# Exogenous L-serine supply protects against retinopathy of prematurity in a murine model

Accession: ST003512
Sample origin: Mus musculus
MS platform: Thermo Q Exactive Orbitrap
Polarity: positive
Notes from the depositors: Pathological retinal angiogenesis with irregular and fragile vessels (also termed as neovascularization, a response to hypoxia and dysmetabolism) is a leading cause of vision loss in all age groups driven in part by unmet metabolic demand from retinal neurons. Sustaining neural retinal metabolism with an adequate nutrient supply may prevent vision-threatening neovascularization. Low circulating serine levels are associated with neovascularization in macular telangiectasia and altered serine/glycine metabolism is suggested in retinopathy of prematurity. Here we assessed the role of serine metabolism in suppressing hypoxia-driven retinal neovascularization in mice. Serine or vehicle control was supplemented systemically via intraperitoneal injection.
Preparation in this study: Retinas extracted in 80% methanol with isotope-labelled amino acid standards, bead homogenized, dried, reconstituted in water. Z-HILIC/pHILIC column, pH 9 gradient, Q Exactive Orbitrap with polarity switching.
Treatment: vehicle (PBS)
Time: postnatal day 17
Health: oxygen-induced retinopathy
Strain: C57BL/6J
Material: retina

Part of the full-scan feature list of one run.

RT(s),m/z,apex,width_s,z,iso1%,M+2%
1318,160.9383,5.1e4,12,-,-,-
1318,346.8493,3.4e4,14,-,-,-
1318,450.8026,2.8e4,21,-,-,-
1319,78.9689,2.4e4,18,-,-,-
1321,162.9048,3.2e4,28,-,-,-
1322,243.1566,2.4e4,28,-,-,-
1323,160.8643,4.3e4,12,-,-,-
1331,103.9554,6.1e4,9,-,-,-
1331,86.9090,4.1e4,30,-,-,-
1333,84.9117,1.1e5,28,-,-,-
1334,444.7688,3.1e4,59,-,-,-
1339,132.0765,1.5e5,6,-,-,-
1342,169.0942,5.1e4,19,-,-,-
1342,185.0680,3.3e4,17,-,-,-
1342,191.0759,3.2e4,21,-,-,-
1342,207.0498,3.1e4,22,-,-,-
1344,155.1265,1.7e5,17,-,-,-
1344,129.1020,4.0e4,24,-,-,-
1344,128.0704,2.8e4,26,-,-,-
1345,90.0949,8.8e4,18,-,-,-
1345,137.1030,8.5e4,17,-,-,-
1347,175.1599,4.6e4,7,-,-,-
1347,191.1018,3.7e4,24,-,-,-
1348,175.0756,6.1e4,10,-,-,-
1353,158.0919,1.4e5,25,-,-,-
1353,116.0706,1.0e5,25,1,7,-
1355,176.1155,1.3e5,25,-,-,-
1355,213.0739,1.1e5,29,1,7,8
1355,185.0818,4.0e4,18,-,-,-
1355,219.1078,2.7e4,19,-,-,-
1356,130.0972,1.5e5,25,1,4,-
1356,122.0842,3.4e4,25,-,-,-
1357,103.9553,6.9e4,21,-,-,-
1357,184.1296,5.6e4,26,-,-,-
1357,197.1001,3.0e4,22,-,-,-
1359,138.1050,6.6e4,25,-,-,-
1359,167.1031,6.1e4,23,-,-,-
1362,184.1233,2.3e5,23,-,-,-
1362,223.0821,5.1e4,26,-,-,-
1362,185.1725,4.9e4,6,-,-,-
